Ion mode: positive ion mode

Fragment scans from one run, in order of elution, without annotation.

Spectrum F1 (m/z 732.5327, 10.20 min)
87.0441 (rel. 8.8),
115.9629 (rel. 8.8),
133.1079 (rel. 9.1),
180.0652 (rel. 10.3),
201.0407 (rel. 8.8),
211.1128 (rel. 12.9),
240.8908 (rel. 9.1),
248.1236 (rel. 7.6),
255.1546 (rel. 10.0),
271.1580 (rel. 9.1),
302.2010 (rel. 9.4),
361.2271 (rel. 9.1),
377.2004 (rel. 9.7),
409.7756 (rel. 7.6),
517.3430 (rel. 9.7),
647.4009 (rel. 8.8),
706.4943 (rel. 8.2),
723.8480 (rel. 9.7),
728.8815 (rel. 8.2),
729.0251 (rel. 8.8),
729.4901 (rel. 49.6),
729.8222 (rel. 8.5),
729.9896 (rel. 77.1),
730.1523 (rel. 27.6),
730.4929 (rel. 51.3),
730.8270 (rel. 22.6),
730.9998 (rel. 21.1),
732.5333 (rel. 100.0)

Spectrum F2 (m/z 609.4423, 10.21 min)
97.0290 (rel. 7.8),
106.9641 (rel. 6.8),
122.0876 (rel. 9.7),
235.0940 (rel. 7.4),
253.0197 (rel. 8.1),
258.9001 (rel. 8.1),
270.2224 (rel. 7.4),
275.9682 (rel. 8.4),
282.7771 (rel. 10.4),
294.2170 (rel. 9.7),
295.1528 (rel. 12.9),
309.1248 (rel. 8.1),
313.1313 (rel. 7.8),
367.2306 (rel. 9.1),
374.9704 (rel. 7.1),
402.3005 (rel. 9.1),
442.1853 (rel. 10.0),
454.1436 (rel. 10.7),
533.3542 (rel. 12.3),
538.9866 (rel. 7.8),
579.8435 (rel. 9.4),
591.2832 (rel. 8.7),
606.4559 (rel. 7.4),
606.9352 (rel. 8.4),
607.0432 (rel. 8.4),
607.3499 (rel. 12.0),
607.4686 (rel. 11.3),
609.4459 (rel. 100.0)

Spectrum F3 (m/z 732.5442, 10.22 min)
185.1144 (rel. 9.4),
203.1260 (rel. 11.5),
217.1120 (rel. 7.9),
247.8320 (rel. 8.8),
277.2220 (rel. 7.9),
291.1176 (rel. 10.6),
306.7839 (rel. 9.1),
316.8513 (rel. 11.5),
434.4324 (rel. 9.1),
465.2837 (rel. 8.8),
584.1774 (rel. 8.5),
597.3353 (rel. 7.9),
615.4933 (rel. 7.9),
681.1459 (rel. 10.0),
685.4438 (rel. 8.8),
696.5118 (rel. 7.6),
701.4934 (rel. 9.1),
706.8301 (rel. 7.9),
711.4816 (rel. 12.1),
729.3313 (rel. 11.8),
729.4929 (rel. 67.6),
729.9916 (rel. 52.7),
730.1538 (rel. 21.5),
730.4914 (rel. 57.3),
730.8113 (rel. 13.9),
730.9882 (rel. 23.9),
732.5345 (rel. 100.0)

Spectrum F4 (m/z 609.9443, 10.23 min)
118.0862 (rel. 25.0),
145.1122 (rel. 28.6),
158.9658 (rel. 17.9),
159.0260 (rel. 16.1),
241.2734 (rel. 17.0),
251.1253 (rel. 17.9),
265.1464 (rel. 23.2),
278.1519 (rel. 17.0),
279.1297 (rel. 25.0),
279.1601 (rel. 28.6),
309.1605 (rel. 17.9),
316.2172 (rel. 25.9),
329.1631 (rel. 22.3),
352.9908 (rel. 17.0),
442.9792 (rel. 19.7),
486.9619 (rel. 16.1),
523.3110 (rel. 16.1),
542.4738 (rel. 21.4),
569.0181 (rel. 18.7),
589.0140 (rel. 17.9),
590.5721 (rel. 17.0),
602.9594 (rel. 23.2),
606.4009 (rel. 16.1),
607.3817 (rel. 36.6),
607.8881 (rel. 19.7),
607.9272 (rel. 17.0),
608.4360 (rel. 100.0),
609.9360 (rel. 87.5)

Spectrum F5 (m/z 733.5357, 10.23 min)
173.0761 (rel. 23.9),
245.0759 (rel. 21.5),
271.1167 (rel. 29.2),
284.1768 (rel. 19.2),
306.9126 (rel. 23.1),
411.1094 (rel. 20.0),
421.1054 (rel. 18.5),
422.1423 (rel. 28.5),
475.2905 (rel. 16.9),
533.6904 (rel. 18.5),
563.4502 (rel. 33.1),
573.3868 (rel. 19.2),
598.9603 (rel. 17.7),
631.4447 (rel. 21.5),
633.5112 (rel. 21.5),
689.2463 (rel. 26.9),
693.8363 (rel. 19.2),
729.4863 (rel. 35.4),
729.7927 (rel. 25.4),
730.0043 (rel. 100.0),
730.1890 (rel. 27.7),
730.5063 (rel. 67.7),
730.8175 (rel. 36.9),
731.0011 (rel. 23.9),
731.1232 (rel. 17.7),
731.5196 (rel. 29.2),
732.0334 (rel. 30.0),
733.5363 (rel. 85.4)

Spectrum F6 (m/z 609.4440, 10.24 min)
85.1002 (rel. 5.6),
113.1341 (rel. 5.6),
135.0031 (rel. 6.2),
173.0722 (rel. 4.4),
217.0985 (rel. 8.3),
229.1067 (rel. 7.0),
256.9073 (rel. 4.4),
264.1722 (rel. 5.6),
273.0644 (rel. 5.0),
302.9599 (rel. 4.4),
330.9759 (rel. 6.2),
332.8875 (rel. 5.8),
335.1422 (rel. 5.4),
372.9906 (rel. 7.9),
410.1891 (rel. 6.4),
441.1936 (rel. 7.3),
442.9835 (rel. 5.0),
567.3104 (rel. 5.6),
570.0117 (rel. 4.6),
580.8182 (rel. 5.0),
581.8641 (rel. 6.4),
601.2911 (rel. 10.2),
606.4227 (rel. 8.9),
606.9274 (rel. 5.0),
607.3775 (rel. 6.6),
607.4390 (rel. 7.5),
607.6162 (rel. 4.4),
609.4446 (rel. 100.0)

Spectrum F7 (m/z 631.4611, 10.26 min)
95.0890 (rel. 5.8),
150.1006 (rel. 8.5),
169.2002 (rel. 7.6),
173.0772 (rel. 6.4),
197.0318 (rel. 6.7),
201.1060 (rel. 6.7),
209.0049 (rel. 5.8),
243.0255 (rel. 6.7),
287.1394 (rel. 5.8),
306.9900 (rel. 6.4),
307.9879 (rel. 9.7),
407.8898 (rel. 8.2),
425.0099 (rel. 6.7),
463.2869 (rel. 5.8),
465.0068 (rel. 7.3),
474.8000 (rel. 8.5),
527.8389 (rel. 5.5),
564.9908 (rel. 6.1),
565.9201 (rel. 5.8),
565.9930 (rel. 5.5),
585.3205 (rel. 7.3),
587.8663 (rel. 6.7),
611.0535 (rel. 7.6),
620.9653 (rel. 8.2),
628.4451 (rel. 17.9),
628.9377 (rel. 6.7),
629.2637 (rel. 7.9),
631.4531 (rel. 100.0)

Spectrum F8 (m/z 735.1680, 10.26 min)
115.0748 (rel. 5.8),
217.1053 (rel. 6.0),
285.8476 (rel. 7.4),
287.2061 (rel. 8.8),
379.7401 (rel. 5.1),
445.3250 (rel. 5.8),
467.7939 (rel. 5.6),
525.3516 (rel. 5.8),
607.2819 (rel. 5.1),
653.4789 (rel. 5.3),
664.4648 (rel. 6.0),
681.7719 (rel. 5.3),
687.7916 (rel. 8.4),
712.9506 (rel. 7.2),
730.1443 (rel. 6.0),
730.8266 (rel. 7.9),
731.4424 (rel. 6.5),
731.4989 (rel. 9.1),
731.7209 (rel. 8.1),
731.8461 (rel. 8.1),
732.0137 (rel. 15.1),
732.5349 (rel. 77.7),
732.6168 (rel. 6.5),
732.9020 (rel. 7.4),
733.0347 (rel. 100.0),
733.1722 (rel. 23.9),
733.5396 (rel. 81.0),
735.1597 (rel. 40.4)

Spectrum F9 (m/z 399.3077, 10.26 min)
111.0047 (rel. 4.2),
189.0074 (rel. 4.0),
190.8909 (rel. 3.8),
191.8987 (rel. 4.2),
204.9622 (rel. 5.6),
248.9484 (rel. 5.9),
252.9866 (rel. 4.9),
267.9460 (rel. 3.8),
278.0826 (rel. 4.9),
309.9458 (rel. 4.0),
313.9901 (rel. 4.2),
316.9857 (rel. 6.1),
351.2993 (rel. 4.5),
355.9841 (rel. 5.2),
376.9868 (rel. 6.6),
397.2954 (rel. 7.5),
397.3306 (rel. 11.3),
399.3076 (rel. 100.0)

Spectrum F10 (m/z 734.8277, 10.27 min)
117.0929 (rel. 7.9),
184.8850 (rel. 5.8),
185.1184 (rel. 5.3),
227.2383 (rel. 5.1),
227.8109 (rel. 6.9),
295.1013 (rel. 5.6),
354.1314 (rel. 6.7),
367.2573 (rel. 5.3),
408.7578 (rel. 6.5),
420.2336 (rel. 7.4),
427.2690 (rel. 7.4),
432.3327 (rel. 7.4),
452.7755 (rel. 6.9),
525.3694 (rel. 6.7),
532.7758 (rel. 5.1),
573.3669 (rel. 5.8),
584.0523 (rel. 6.5),
701.1422 (rel. 8.8),
723.4900 (rel. 5.6),
731.5057 (rel. 10.4),
732.1682 (rel. 10.0),
732.2829 (rel. 6.9),
732.4167 (rel. 7.9),
732.5368 (rel. 92.8),
732.8477 (rel. 8.8),
733.0411 (rel. 100.0),
734.8217 (rel. 55.6)

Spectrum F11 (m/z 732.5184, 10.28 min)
185.1254 (rel. 21.4),
217.1007 (rel. 53.9),
226.9459 (rel. 17.5),
256.9079 (rel. 23.0),
291.1812 (rel. 30.9),
351.0899 (rel. 17.5),
377.2444 (rel. 19.8),
379.2315 (rel. 23.0),
383.0990 (rel. 16.7),
417.2504 (rel. 16.7),
436.2857 (rel. 23.8),
505.3480 (rel. 19.0),
539.3507 (rel. 17.5),
571.8763 (rel. 23.0),
682.1076 (rel. 28.6),
689.8047 (rel. 19.0),
711.6122 (rel. 16.7),
720.5001 (rel. 22.2),
727.4760 (rel. 16.7),
728.5801 (rel. 24.6),
729.5214 (rel. 40.5),
729.9958 (rel. 74.6),
730.0743 (rel. 40.5),
730.4969 (rel. 100.0)

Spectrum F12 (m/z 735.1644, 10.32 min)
117.0909 (rel. 12.7),
214.1387 (rel. 11.7),
225.0771 (rel. 12.4),
236.0971 (rel. 7.9),
247.8254 (rel. 8.9),
265.1767 (rel. 8.3),
266.8364 (rel. 18.1),
286.1881 (rel. 9.2),
342.2146 (rel. 11.4),
350.1876 (rel. 7.6),
428.2923 (rel. 7.9),
429.0335 (rel. 7.9),
503.0145 (rel. 10.2),
524.3287 (rel. 8.3),
534.3704 (rel. 7.9),
559.3593 (rel. 8.3),
573.3929 (rel. 8.6),
581.3763 (rel. 7.9),
711.1190 (rel. 10.8),
726.1356 (rel. 9.5),
731.4354 (rel. 9.8),
731.5134 (rel. 9.2),
732.4725 (rel. 10.5),
732.5403 (rel. 100.0),
733.0361 (rel. 93.9),
733.1856 (rel. 8.6),
733.5435 (rel. 73.6),
735.1609 (rel. 93.7)

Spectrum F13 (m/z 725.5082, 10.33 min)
193.0888 (rel. 15.4),
195.1475 (rel. 21.1),
232.9023 (rel. 11.8),
233.1669 (rel. 11.8),
256.1245 (rel. 12.3),
257.1580 (rel. 13.6),
299.2922 (rel. 11.8),
415.2505 (rel. 12.7),
419.2614 (rel. 14.9),
664.4664 (rel. 14.0),
676.8148 (rel. 17.1),
685.4301 (rel. 100.0),
686.4401 (rel. 35.1),
717.4857 (rel. 11.8),
718.4156 (rel. 12.7),
722.4931 (rel. 26.3),
723.2931 (rel. 21.5),
723.5088 (rel. 52.2),
723.6674 (rel. 11.8),
723.8406 (rel. 12.7)

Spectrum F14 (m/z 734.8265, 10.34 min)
186.9946 (rel. 5.2),
203.1990 (rel. 4.4),
247.8293 (rel. 5.5),
281.0476 (rel. 4.4),
287.1639 (rel. 4.8),
331.7287 (rel. 6.4),
367.2094 (rel. 5.3),
458.9211 (rel. 5.9),
525.8521 (rel. 4.6),
611.4041 (rel. 4.6),
640.4210 (rel. 5.2),
654.9579 (rel. 5.5),
670.9572 (rel. 4.1),
699.0198 (rel. 4.6),
725.8311 (rel. 7.7),
729.9333 (rel. 5.5),
730.9164 (rel. 4.8),
731.9976 (rel. 10.1),
732.0504 (rel. 5.0),
732.5339 (rel. 100.0),
732.7709 (rel. 4.1),
733.0421 (rel. 74.6),
734.8307 (rel. 32.8)

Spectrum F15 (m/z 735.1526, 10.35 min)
173.0752 (rel. 5.1),
257.1646 (rel. 4.1),
296.1922 (rel. 5.1),
380.2621 (rel. 4.6),
482.3182 (rel. 4.1),
604.0611 (rel. 5.4),
645.5757 (rel. 4.1),
693.0151 (rel. 5.4),
704.0079 (rel. 5.4),
720.0131 (rel. 6.8),
723.2940 (rel. 4.3),
731.5197 (rel. 4.6),
731.7277 (rel. 5.9),
732.5328 (rel. 100.0),
732.6175 (rel. 10.8),
733.0334 (rel. 53.8),
733.5370 (rel. 27.3),
735.1618 (rel. 26.2)

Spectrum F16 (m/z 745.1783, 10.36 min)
156.0940 (rel. 14.2),
159.1181 (rel. 16.3),
226.9547 (rel. 14.7),
277.2225 (rel. 15.8),
282.1909 (rel. 14.2),
305.8783 (rel. 16.8),
315.1979 (rel. 18.4),
332.0216 (rel. 18.4),
364.2469 (rel. 19.5),
365.9994 (rel. 15.8),
467.3150 (rel. 15.8),
473.9794 (rel. 14.7),
599.3331 (rel. 14.2),
634.3621 (rel. 14.7),
640.4322 (rel. 14.2),
642.7734 (rel. 16.8),
699.4808 (rel. 17.4),
720.1547 (rel. 15.8),
725.5035 (rel. 16.8),
726.8030 (rel. 16.8),
741.5355 (rel. 25.3),
742.4944 (rel. 33.7),
742.7017 (rel. 14.7),
742.8461 (rel. 34.7),
743.5277 (rel. 32.6),
743.5649 (rel. 33.7),
743.6691 (rel. 16.3),
745.1756 (rel. 100.0)

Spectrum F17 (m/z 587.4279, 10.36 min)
90.9765 (rel. 5.9),
162.9983 (rel. 5.6),
169.0015 (rel. 6.6),
194.9603 (rel. 8.2),
209.0656 (rel. 8.9),
221.0220 (rel. 6.2),
257.0253 (rel. 7.2),
261.1394 (rel. 7.2),
270.0450 (rel. 6.6),
286.9911 (rel. 8.5),
313.3150 (rel. 7.2),
315.0146 (rel. 6.9),
333.0262 (rel. 6.6),
341.2654 (rel. 5.2),
348.9045 (rel. 9.5),
359.2040 (rel. 6.6),
376.0175 (rel. 7.9),
421.1263 (rel. 5.6),
427.0019 (rel. 5.2),
447.2766 (rel. 6.6),
475.9866 (rel. 5.6),
529.4184 (rel. 5.9),
539.9359 (rel. 7.5),
567.0063 (rel. 12.1),
570.9985 (rel. 5.9),
585.3621 (rel. 16.7),
585.4664 (rel. 8.5),
587.4243 (rel. 100.0)

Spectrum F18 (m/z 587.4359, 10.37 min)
151.0730 (rel. 9.1),
173.0794 (rel. 18.9),
181.0850 (rel. 11.2),
183.2119 (rel. 7.7),
190.9047 (rel. 7.7),
193.0878 (rel. 7.7),
217.1026 (rel. 7.7),
218.1078 (rel. 7.0),
234.0817 (rel. 10.8),
252.9336 (rel. 7.7),
253.1015 (rel. 8.4),
256.0605 (rel. 7.7),
257.0768 (rel. 7.3),
263.1638 (rel. 8.4),
283.1538 (rel. 8.0),
337.1038 (rel. 8.0),
341.1535 (rel. 10.8),
354.9561 (rel. 10.8),
357.3394 (rel. 7.7),
367.1982 (rel. 10.5),
386.2022 (rel. 8.4),
422.9572 (rel. 14.3),
547.0018 (rel. 8.0),
585.2860 (rel. 15.4),
585.3851 (rel. 21.3),
585.4553 (rel. 25.2),
585.5321 (rel. 9.8),
587.4359 (rel. 100.0)

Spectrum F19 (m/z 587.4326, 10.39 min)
91.0001 (rel. 5.3),
117.9507 (rel. 4.6),
158.0183 (rel. 3.3),
173.0034 (rel. 4.0),
184.9052 (rel. 5.9),
199.0614 (rel. 5.3),
221.1270 (rel. 4.3),
227.2365 (rel. 3.8),
249.0986 (rel. 5.7),
308.3315 (rel. 4.5),
323.1545 (rel. 4.3),
357.2547 (rel. 3.8),
389.2740 (rel. 4.0),
397.3975 (rel. 5.1),
399.9651 (rel. 5.7),
452.9559 (rel. 3.7),
516.0641 (rel. 4.0),
517.7455 (rel. 3.8),
519.2836 (rel. 4.8),
521.2115 (rel. 4.0),
539.9681 (rel. 4.1),
545.3410 (rel. 4.3),
579.9531 (rel. 3.8),
584.3680 (rel. 4.6),
585.3141 (rel. 4.0),
585.4047 (rel. 6.5),
585.4578 (rel. 5.6),
587.4314 (rel. 100.0)

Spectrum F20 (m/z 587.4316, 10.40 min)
130.0666 (rel. 3.9),
190.9139 (rel. 4.1),
227.9711 (rel. 3.8),
235.0926 (rel. 3.9),
237.1177 (rel. 3.6),
246.1322 (rel. 3.6),
262.1604 (rel. 3.1),
284.8177 (rel. 3.0),
301.2578 (rel. 4.3),
307.0380 (rel. 4.6),
312.9331 (rel. 3.8),
323.1423 (rel. 3.3),
365.0843 (rel. 4.3),
401.3494 (rel. 6.1),
431.9594 (rel. 3.8),
458.9489 (rel. 3.5),
461.2420 (rel. 3.5),
540.1423 (rel. 3.3),
541.2646 (rel. 3.6),
544.9875 (rel. 5.3),
561.3533 (rel. 4.3),
584.3264 (rel. 5.6),
584.4873 (rel. 3.9),
585.2949 (rel. 3.1),
585.3949 (rel. 8.6),
585.4409 (rel. 5.4),
585.5394 (rel. 4.9),
587.4283 (rel. 100.0)

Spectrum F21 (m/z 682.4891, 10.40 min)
221.1159 (rel. 13.2),
245.0428 (rel. 13.8),
254.0325 (rel. 14.3),
265.0288 (rel. 16.4),
323.0303 (rel. 14.3),
327.1420 (rel. 15.9),
341.9771 (rel. 10.6),
347.2224 (rel. 11.1),
359.0211 (rel. 11.1),
368.8401 (rel. 11.6),
389.1701 (rel. 10.6),
412.1287 (rel. 13.2),
441.0576 (rel. 11.6),
495.2682 (rel. 12.7),
505.0154 (rel. 10.6),
513.0063 (rel. 18.5),
515.4482 (rel. 11.6),
588.9193 (rel. 11.6),
615.4952 (rel. 11.1),
636.9906 (rel. 13.8),
637.3137 (rel. 11.1),
651.3878 (rel. 12.2),
663.4573 (rel. 14.8),
667.4483 (rel. 10.6),
680.5078 (rel. 10.6),
680.6978 (rel. 16.4),
680.7913 (rel. 14.3),
682.4916 (rel. 100.0)

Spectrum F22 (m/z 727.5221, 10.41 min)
169.0249 (rel. 4.7),
267.1947 (rel. 6.2),
309.2731 (rel. 6.4),
506.3458 (rel. 4.2),
685.4344 (rel. 9.3),
686.4526 (rel. 6.9),
687.4415 (rel. 4.7),
723.5009 (rel. 9.3),
724.8199 (rel. 7.6),
725.4990 (rel. 76.2),
725.8325 (rel. 100.0),
727.5134 (rel. 22.9)

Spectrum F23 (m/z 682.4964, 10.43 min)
115.9622 (rel. 7.1),
166.1297 (rel. 11.5),
169.0404 (rel. 8.7),
189.0515 (rel. 8.7),
217.1072 (rel. 9.0),
224.0580 (rel. 6.8),
261.1358 (rel. 6.8),
299.1494 (rel. 9.6),
326.9279 (rel. 6.5),
364.8129 (rel. 7.7),
383.1575 (rel. 8.0),
431.9255 (rel. 8.0),
445.2389 (rel. 9.3),
480.3791 (rel. 6.5),
536.9913 (rel. 8.7),
559.5103 (rel. 10.8),
570.7753 (rel. 6.8),
594.9973 (rel. 8.7),
615.4383 (rel. 7.7),
616.5624 (rel. 6.5),
622.0500 (rel. 10.2),
637.7200 (rel. 11.1),
643.4330 (rel. 7.4),
678.2266 (rel. 7.4),
679.4659 (rel. 14.2),
680.4642 (rel. 12.7),
680.5222 (rel. 8.0),
682.4885 (rel. 100.0)

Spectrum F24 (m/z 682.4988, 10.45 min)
115.9648 (rel. 37.5),
179.1110 (rel. 51.8),
193.1303 (rel. 41.1),
194.1245 (rel. 57.1),
200.9686 (rel. 50.0),
217.1074 (rel. 39.3),
241.2497 (rel. 41.1),
277.0549 (rel. 41.1),
277.1019 (rel. 42.9),
283.1162 (rel. 46.4),
367.1647 (rel. 46.4),
381.1796 (rel. 60.7),
430.0442 (rel. 41.1),
455.2636 (rel. 50.0),
457.0510 (rel. 41.1),
521.9665 (rel. 41.1),
565.3836 (rel. 39.3),
607.3969 (rel. 51.8),
614.7476 (rel. 41.1),
640.8640 (rel. 51.8),
660.3329 (rel. 46.4),
663.4539 (rel. 44.6),
679.4476 (rel. 87.5),
679.8068 (rel. 42.9),
679.8567 (rel. 51.8),
680.0015 (rel. 41.1),
680.1368 (rel. 42.9),
680.5035 (rel. 100.0)

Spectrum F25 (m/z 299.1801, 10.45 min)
133.0870 (rel. 5.0),
167.9959 (rel. 4.7),
171.0584 (rel. 4.7),
184.8907 (rel. 5.8),
233.1116 (rel. 9.1),
238.9382 (rel. 5.5),
242.2141 (rel. 4.7),
253.1769 (rel. 8.3),
254.1854 (rel. 4.7),
279.9008 (rel. 6.1),
284.1680 (rel. 4.7),
293.9915 (rel. 5.0),
297.1634 (rel. 6.6),
299.1808 (rel. 100.0)

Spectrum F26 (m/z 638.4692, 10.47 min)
80.9475 (rel. 7.6),
90.9765 (rel. 9.1),
123.0452 (rel. 7.6),
148.9363 (rel. 7.6),
158.0197 (rel. 6.1),
200.0412 (rel. 7.6),
219.0980 (rel. 8.5),
240.0751 (rel. 9.9),
258.8792 (rel. 6.1),
268.9367 (rel. 11.4),
271.1356 (rel. 6.4),
321.1313 (rel. 8.8),
395.0939 (rel. 6.1),
472.8882 (rel. 6.4),
493.3002 (rel. 7.0),
513.2019 (rel. 6.4),
570.0155 (rel. 7.6),
571.0029 (rel. 6.7),
576.8702 (rel. 6.1),
595.9422 (rel. 8.5),
605.5074 (rel. 8.8),
612.9974 (rel. 7.0),
615.1047 (rel. 7.0),
635.5146 (rel. 6.1),
635.9388 (rel. 9.4),
636.7543 (rel. 7.0),
636.9447 (rel. 14.6),
638.4658 (rel. 100.0)

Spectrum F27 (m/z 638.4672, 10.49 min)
81.0334 (rel. 7.6),
117.9583 (rel. 7.3),
121.0602 (rel. 5.8),
133.0840 (rel. 8.5),
166.8741 (rel. 6.1),
177.0863 (rel. 7.6),
190.8967 (rel. 6.1),
217.1021 (rel. 11.2),
245.2338 (rel. 6.7),
260.1091 (rel. 6.7),
263.1750 (rel. 6.1),
277.1378 (rel. 7.3),
317.9601 (rel. 5.5),
325.1588 (rel. 6.1),
369.9183 (rel. 7.0),
371.1880 (rel. 5.5),
400.0648 (rel. 6.4),
401.2823 (rel. 7.0),
433.3271 (rel. 6.1),
451.1187 (rel. 6.1),
462.2229 (rel. 5.8),
470.2589 (rel. 5.5),
504.0648 (rel. 6.4),
610.9529 (rel. 8.5),
627.9046 (rel. 8.5),
636.4896 (rel. 10.0),
636.9333 (rel. 15.8),
638.4641 (rel. 100.0)

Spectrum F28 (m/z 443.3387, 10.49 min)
107.9693 (rel. 7.1),
135.0046 (rel. 6.8),
153.0526 (rel. 4.3),
156.9440 (rel. 8.4),
172.9364 (rel. 7.9),
179.0688 (rel. 8.4),
207.1036 (rel. 4.6),
211.1299 (rel. 6.0),
255.1708 (rel. 4.3),
257.1108 (rel. 4.3),
267.0594 (rel. 8.2),
295.1521 (rel. 5.4),
309.1701 (rel. 6.0),
311.1420 (rel. 5.2),
356.9725 (rel. 4.3),
376.2211 (rel. 4.3),
377.0008 (rel. 7.6),
441.0013 (rel. 6.5),
441.2111 (rel. 6.0),
441.3276 (rel. 17.4),
443.3341 (rel. 100.0)

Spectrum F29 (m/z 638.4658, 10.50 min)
83.0867 (rel. 3.4),
129.9668 (rel. 3.7),
143.0076 (rel. 3.4),
162.9947 (rel. 4.8),
173.0801 (rel. 3.4),
194.1209 (rel. 3.7),
216.1150 (rel. 3.8),
218.1046 (rel. 3.8),
234.0366 (rel. 3.5),
247.0004 (rel. 5.1),
253.1080 (rel. 4.0),
293.1343 (rel. 3.5),
307.0922 (rel. 3.7),
334.1496 (rel. 3.7),
334.1847 (rel. 3.5),
393.0102 (rel. 3.4),
395.3086 (rel. 3.4),
452.3594 (rel. 4.9),
467.0127 (rel. 3.7),
507.0682 (rel. 4.9),
545.2639 (rel. 3.4),
583.4813 (rel. 4.0),
623.8033 (rel. 4.6),
635.3372 (rel. 3.4),
635.4735 (rel. 3.5),
635.7841 (rel. 3.8),
636.4894 (rel. 3.7),
638.4653 (rel. 100.0)
